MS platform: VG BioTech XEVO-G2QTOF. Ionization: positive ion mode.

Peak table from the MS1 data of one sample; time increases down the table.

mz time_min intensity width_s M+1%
315.193 10.95 3.7e2 2 -
316.199 10.95 3.5e2 2 -
591.378 10.96 4.5e2 1 -
421.358 10.96 3.1e2 1 -
547.360 10.96 4.0e2 1 -
570.451 10.96 3.3e2 1 -
297.240 10.96 6.7e2 1 -
279.230 10.96 6.1e2 2 -
526.436 10.96 4.0e2 1 -
475.387 10.96 3.8e2 1 -
235.135 10.96 3.2e2 1 -
459.308 10.97 7.7e2 1 -
171.151 10.97 6.6e2 2 -
438.377 10.97 5.0e2 3 -
475.369 10.97 3.8e2 2 -
482.396 10.97 4.5e2 1 -
415.273 10.97 3.8e2 2 -
377.330 10.97 6.2e2 1 -
377.312 10.97 3.1e2 2 -
421.362 10.98 3.6e2 1 -
679.436 10.98 3.4e2 1 -
282.253 10.98 3.3e2 2 -
591.387 10.98 3.1e2 1 -
187.128 10.98 3.5e2 0 -
249.258 10.98 4.8e2 3 -
268.083 10.98 4.3e2 4 -
179.069 10.98 3.1e2 1 -
297.246 10.98 5.2e2 3 -
421.352 10.98 6.0e2 1 -
268.279 10.98 3.4e2 2 -
377.326 10.99 7.6e2 1 -
381.237 10.99 4.1e2 2 -
591.394 10.99 4.0e2 1 -
225.171 10.99 3.1e2 2 -
207.158 10.99 3.9e2 1 -
333.301 10.99 6.1e2 1 -
482.407 10.99 3.7e2 2 -
391.279 10.99 3.3e2 1 -
615.411 11.00 3.8e2 1 -
181.118 11.00 3.9e2 0 -
279.240 11.00 3.4e2 1 -
235.174 11.00 3.6e2 1 -
130.160 11.00 3.2e2 2 -
153.126 11.01 5.4e2 2 -
335.201 11.01 3.9e2 1 -
265.252 11.01 3.4e2 1 -
282.255 11.01 3.4e2 1 -
284.269 11.01 7.4e2 2 -
146.980 11.01 5.7e2 1 -
547.365 11.02 3.4e2 1 -
146.982 11.02 4.6e2 1 -
255.231 11.02 4.0e2 1 -
255.234 11.02 5.0e2 1 -
187.125 11.02 3.5e2 3 -
356.352 11.03 8.2e2 4 19
146.978 11.03 5.4e2 1 -
202.182 11.03 4.0e2 1 -
438.378 11.03 3.2e2 1 -
149.025 11.04 6.7e2 1 -
255.229 11.04 5.0e2 1 29
170.096 11.04 4.0e2 1 -
207.159 11.04 3.9e2 1 -
153.139 11.04 3.5e2 2 -
525.232 11.04 3.2e2 1 -
297.236 11.05 3.1e2 2 -
236.146 11.05 4.3e2 1 -
136.022 11.05 3.1e2 4 -
124.087 11.05 5.3e2 2 -
279.228 11.05 5.3e2 1 -
459.314 11.05 3.5e2 1 -
200.167 11.06 3.9e2 3 -
279.232 11.06 7.3e2 4 -
225.167 11.06 5.2e2 5 -
235.182 11.06 3.3e2 3 -
111.020 11.06 7.9e2 4 -
339.353 11.06 7.3e2 1 -
285.223 11.06 6.1e2 2 -
268.271 11.06 4.8e2 1 -
255.235 11.06 3.2e2 2 -
181.123 11.07 3.8e2 1 -
297.244 11.07 4.1e2 1 -
153.127 11.07 3.9e2 1 -
207.161 11.07 4.1e2 1 -
240.161 11.07 4.7e2 4 -
235.178 11.07 3.3e2 1 -
153.133 11.08 5.7e2 1 -
391.284 11.08 3.1e2 2 -
268.084 11.08 4.1e2 0 -
142.097 11.08 4.8e2 3 -
187.129 11.08 3.1e2 2 -
257.266 11.09 7.3e2 1 -
202.182 11.09 4.6e2 1 -
297.239 11.09 3.6e2 3 -
297.243 11.09 4.9e2 1 -
339.343 11.09 3.5e2 1 -
124.084 11.10 3.4e2 1 -
236.139 11.10 4.3e2 2 -
279.239 11.10 3.5e2 1 -
236.145 11.10 4.3e2 1 -
235.178 11.10 3.6e2 3 -
254.152 11.10 3.5e2 1 -
245.111 11.10 3.3e2 1 -
184.986 11.10 3.3e2 0 -
130.157 11.10 3.3e2 3 -
623.300 11.10 3.1e2 2 -
611.324 11.10 5.0e2 1 24
170.096 11.11 3.5e2 3 -
659.235 11.11 4.2e2 1 -
623.284 11.11 4.0e2 3 -
339.253 11.11 3.3e2 1 -
623.264 11.11 3.4e2 2 -
187.126 11.11 4.6e2 1 -
284.294 11.12 4.1e2 1 -
142.096 11.12 3.7e2 1 -
146.980 11.12 7.6e2 6 -
142.100 11.12 3.1e2 2 -
240.159 11.12 7.3e2 5 -
226.182 11.12 3.9e2 1 -
371.102 11.12 3.8e2 2 -
136.020 11.12 3.1e2 1 -
354.339 11.12 6.0e2 1 -
391.278 11.12 3.6e2 1 -
295.230 11.12 3.3e2 1 -
282.226 11.13 7.7e2 2 -
171.151 11.13 7.3e2 2 -
256.259 11.13 4.1e2 2 -
254.155 11.13 4.0e2 2 -
354.329 11.13 4.8e2 1 -
200.160 11.13 3.3e2 1 -
336.327 11.13 5.2e2 2 -
149.024 11.13 3.6e2 2 -
225.169 11.14 6.7e2 3 -
281.251 11.14 8.0e2 2 -
240.169 11.14 3.5e2 1 -
354.408 11.14 3.8e2 1 -
202.180 11.15 4.8e2 2 -
338.336 11.15 4.5e2 1 -
200.166 11.15 4.2e2 1 -
100.075 11.15 3.8e2 7 -
354.336 11.15 6.1e2 1 -
153.137 11.15 5.6e2 3 -
236.145 11.15 4.8e2 1 -
256.266 11.15 4.6e2 1 -
207.161 11.15 3.1e2 1 -
599.413 11.16 4.8e2 3 34
282.221 11.16 4.0e2 1 -
181.123 11.16 3.9e2 1 -
170.096 11.16 3.9e2 1 -
236.142 11.16 3.5e2 1 -
295.225 11.16 3.0e2 2 -
254.155 11.16 3.2e2 3 -
171.147 11.16 8.3e2 1 -
225.166 11.16 5.3e2 1 -
235.180 11.16 4.5e2 4 -
202.175 11.16 3.3e2 1 -
130.163 11.16 3.2e2 1 -
146.980 11.17 7.9e2 9 -
254.160 11.17 3.2e2 1 -
245.118 11.17 4.1e2 1 -
130.159 11.17 3.8e2 4 -
136.022 11.17 3.1e2 1 -
240.163 11.18 5.1e2 1 -
124.084 11.18 4.2e2 1 -
142.099 11.18 3.5e2 2 -
226.178 11.18 6.4e2 2 -
200.163 11.18 4.2e2 1 -
251.186 11.18 3.1e2 3 -
149.023 11.18 3.9e2 2 -
100.076 11.18 3.7e2 5 -
236.145 11.18 3.4e2 1 -
202.178 11.19 5.1e2 2 21
338.347 11.19 4.3e2 1 -
200.170 11.19 3.3e2 1 -
130.160 11.19 3.5e2 1 -
256.262 11.19 3.1e2 2 -
279.231 11.19 3.6e2 1 -
272.269 11.19 3.6e2 2 -
209.154 11.19 3.3e2 0 -
589.248 11.19 3.3e2 1 -
228.198 11.20 3.9e2 1 -
240.158 11.20 4.6e2 1 -
104.110 11.20 4.6e2 1 -
226.176 11.20 7.0e2 1 -
225.169 11.20 6.8e2 4 -
236.145 11.21 5.5e2 1 -
207.158 11.21 4.3e2 1 -
184.129 11.21 3.4e2 1 -
254.152 11.21 4.3e2 1 -
207.154 11.21 4.2e2 1 -
142.096 11.21 3.3e2 2 -
283.262 11.22 4.2e2 1 -
299.195 11.22 3.2e2 1 28
254.161 11.22 3.5e2 1 -
281.252 11.22 4.5e2 0 -
181.128 11.22 3.3e2 1 -
599.417 11.22 6.8e2 1 -
202.180 11.23 5.8e2 6 -
501.100 11.23 3.8e2 1 -
143.128 11.23 3.6e2 2 -
181.122 11.23 5.8e2 3 -
102.072 11.23 3.2e2 1 -
661.423 11.23 3.1e2 1 -
299.201 11.23 5.1e2 2 -
245.119 11.23 3.4e2 1 -
289.140 11.23 3.3e2 1 -
184.133 11.24 3.7e2 3 -
142.102 11.24 3.3e2 1 -
187.126 11.24 3.3e2 1 -
245.111 11.24 4.6e2 2 -
228.196 11.24 4.0e2 2 -
281.247 11.24 3.5e2 3 -
254.157 11.25 4.9e2 2 -
100.075 11.25 3.2e2 3 -
293.212 11.25 3.3e2 1 -
142.097 11.25 3.9e2 2 -
283.266 11.25 3.4e2 1 -
240.160 11.26 5.9e2 5 -
245.119 11.26 3.7e2 1 -
207.159 11.26 4.9e2 2 -
226.181 11.26 3.8e2 2 -
225.168 11.26 7.2e2 5 -
171.146 11.26 5.5e2 1 -
149.023 11.26 4.0e2 3 -
158.117 11.26 4.4e2 1 -
279.231 11.27 3.1e2 1 -
245.115 11.27 3.9e2 1 -
235.180 11.27 3.8e2 3 -
136.022 11.27 3.1e2 2 -
130.157 11.28 4.6e2 5 -
207.161 11.28 3.7e2 1 -
254.153 11.28 3.6e2 1 -
202.182 11.29 4.5e2 1 -
226.177 11.29 4.2e2 1 -
124.087 11.29 8.2e2 7 -
184.133 11.29 4.7e2 1 -
354.409 11.29 3.4e2 3 -
599.407 11.29 3.5e2 1 -
136.022 11.29 3.3e2 2 -
349.180 11.30 3.1e2 1 -
240.161 11.30 6.2e2 2 -
181.122 11.30 4.9e2 1 -
385.353 11.30 3.3e2 2 -
289.137 11.30 3.8e2 1 -
254.152 11.31 4.3e2 1 -
599.408 11.31 5.9e2 2 62
235.180 11.31 4.0e2 3 -
245.116 11.31 3.9e2 1 -
146.980 11.31 7.5e2 7 -
385.357 11.31 4.3e2 1 -
299.201 11.31 3.6e2 2 52
254.156 11.32 5.0e2 1 -
349.173 11.32 3.1e2 2 -
871.559 11.32 3.1e2 2 -
158.121 11.32 3.6e2 2 -
181.118 11.32 3.1e2 1 -
181.124 11.32 4.6e2 1 -
200.128 11.32 4.0e2 2 -
225.165 11.32 4.7e2 1 -
289.142 11.33 4.6e2 2 -
525.235 11.33 4.3e2 3 27
187.126 11.33 3.3e2 3 -
158.117 11.33 4.5e2 1 -
200.165 11.33 3.4e2 1 -
226.176 11.33 3.2e2 1 -
184.134 11.33 5.0e2 1 -
104.107 11.34 8.4e2 10 -
171.151 11.34 6.3e2 2 -
143.126 11.34 5.3e2 8 -
384.339 11.34 3.7e2 1 -
207.158 11.34 3.6e2 3 -
349.179 11.35 3.7e2 2 -
153.138 11.35 6.9e2 10 -
299.203 11.35 3.2e2 1 -
240.159 11.36 7.2e2 4 -
225.169 11.36 6.2e2 4 -
335.197 11.36 4.2e2 2 -
367.190 11.36 3.7e2 1 -
142.096 11.36 3.4e2 1 -
236.145 11.36 6.3e2 3 -
871.576 11.36 4.4e2 4 -
226.181 11.36 3.9e2 0 -
184.134 11.36 3.4e2 1 -
158.118 11.37 5.1e2 3 -
202.181 11.37 5.4e2 7 -
184.131 11.37 3.2e2 1 -
354.420 11.37 3.2e2 1 -
525.226 11.37 4.4e2 1 -
349.179 11.37 3.1e2 2 -
240.165 11.37 4.5e2 1 -
236.143 11.37 4.8e2 1 -
254.158 11.37 3.9e2 1 -
111.020 11.38 4.4e2 2 -
171.148 11.38 7.6e2 3 -
289.143 11.38 4.5e2 2 -
200.131 11.38 3.5e2 1 -
339.349 11.38 3.7e2 1 -
226.178 11.38 3.6e2 1 -
245.121 11.39 4.8e2 2 -
289.138 11.39 4.6e2 3 -
142.099 11.39 3.1e2 2 -
525.236 11.39 3.3e2 1 -
349.179 11.39 3.1e2 1 -
236.140 11.40 4.1e2 1 -
240.157 11.40 3.3e2 1 -
646.242 11.40 4.3e2 1 -
631.125 11.41 3.3e2 1 28
207.157 11.41 3.1e2 1 -
339.345 11.41 3.9e2 2 -
254.154 11.41 4.1e2 6 -
236.142 11.42 6.4e2 2 -
184.133 11.42 3.8e2 3 -
609.319 11.42 4.7e2 1 -
351.194 11.42 3.7e2 5 -
200.165 11.42 3.4e2 2 -
234.963 11.42 3.3e2 2 -
335.200 11.42 3.2e2 2 -
367.185 11.45 3.7e2 2 -
236.139 11.45 5.6e2 2 -
607.312 11.45 4.2e2 1 -
289.143 11.45 4.2e2 3 -
158.114 11.46 4.1e2 1 -
254.159 11.46 3.4e2 3 -
245.106 11.46 3.1e2 1 -
422.308 11.46 3.0e2 1 -
871.572 11.46 3.3e2 1 54
158.119 11.46 4.0e2 1 -
525.226 11.46 3.4e2 4 -
429.233 11.47 5.3e2 1 -
367.191 11.47 3.2e2 0 -
349.177 11.47 4.5e2 3 -
354.411 11.47 3.5e2 3 -
225.170 11.47 5.3e2 1 -
284.284 11.48 3.6e2 1 -
289.140 11.48 4.7e2 2 -
284.292 11.48 7.5e2 2 -
143.129 11.48 3.5e2 1 -
607.275 11.48 3.8e2 1 -
430.243 11.48 8.2e2 3 -
282.306 11.49 3.3e2 1 -
610.187 11.49 3.1e2 0 63
607.289 11.49 3.5e2 1 -
512.301 11.49 3.5e2 1 -
430.253 11.49 6.4e2 1 -
335.198 11.49 4.6e2 1 -
279.157 11.49 6.3e2 4 -
338.337 11.49 4.3e2 1 -
941.610 11.49 4.0e2 1 -
986.658 11.49 3.5e2 1 -
525.224 11.49 3.2e2 2 -
853.582 11.50 4.0e2 1 -
607.298 11.50 3.4e2 1 44
284.300 11.50 3.4e2 1 -
282.297 11.50 7.2e2 3 -
279.162 11.50 5.4e2 1 -
985.659 11.50 3.6e2 2 -
897.614 11.50 3.4e2 2 -
365.165 11.50 3.4e2 1 -
512.301 11.50 5.9e2 1 51
431.243 11.50 4.9e2 3 -
129.111 11.50 3.4e2 1 -
202.183 11.50 3.1e2 2 -
240.163 11.51 4.7e2 1 -
371.320 11.51 3.1e2 1 -
436.346 11.51 4.8e2 0 -
167.036 11.51 4.7e2 2 -
167.033 11.51 6.0e2 3 -
490.280 11.51 3.3e2 1 -
254.156 11.51 4.5e2 2 -
371.314 11.51 3.4e2 1 -
809.520 11.51 6.3e2 2 -
236.147 11.51 3.3e2 2 -
853.540 11.52 3.3e2 2 -
897.583 11.52 5.2e2 2 53
236.145 11.52 4.9e2 6 -
367.183 11.52 3.7e2 1 -
985.639 11.52 3.7e2 2 -
335.196 11.52 3.5e2 2 -
941.622 11.52 5.1e2 2 -
409.273 11.52 3.5e2 3 40
534.319 11.52 4.8e2 3 -
871.568 11.52 3.1e2 2 50
897.605 11.52 5.2e2 2 48
171.151 11.52 4.9e2 1 -
525.220 11.52 3.4e2 1 28
111.023 11.52 3.4e2 1 -
158.117 11.53 3.3e2 2 -
254.151 11.53 3.6e2 2 -
392.298 11.53 3.2e2 1 -
765.509 11.53 7.4e2 1 -
854.556 11.53 3.9e2 1 -
365.172 11.53 3.4e2 1 -
130.159 11.53 4.8e2 1 -
677.449 11.53 4.0e2 0 -
941.642 11.53 3.2e2 1 -
810.563 11.53 3.9e2 1 31
371.324 11.53 3.6e2 1 -
392.277 11.53 3.4e2 1 -
897.563 11.53 3.1e2 1 -
338.339 11.54 6.4e2 1 -
289.146 11.54 4.1e2 1 27
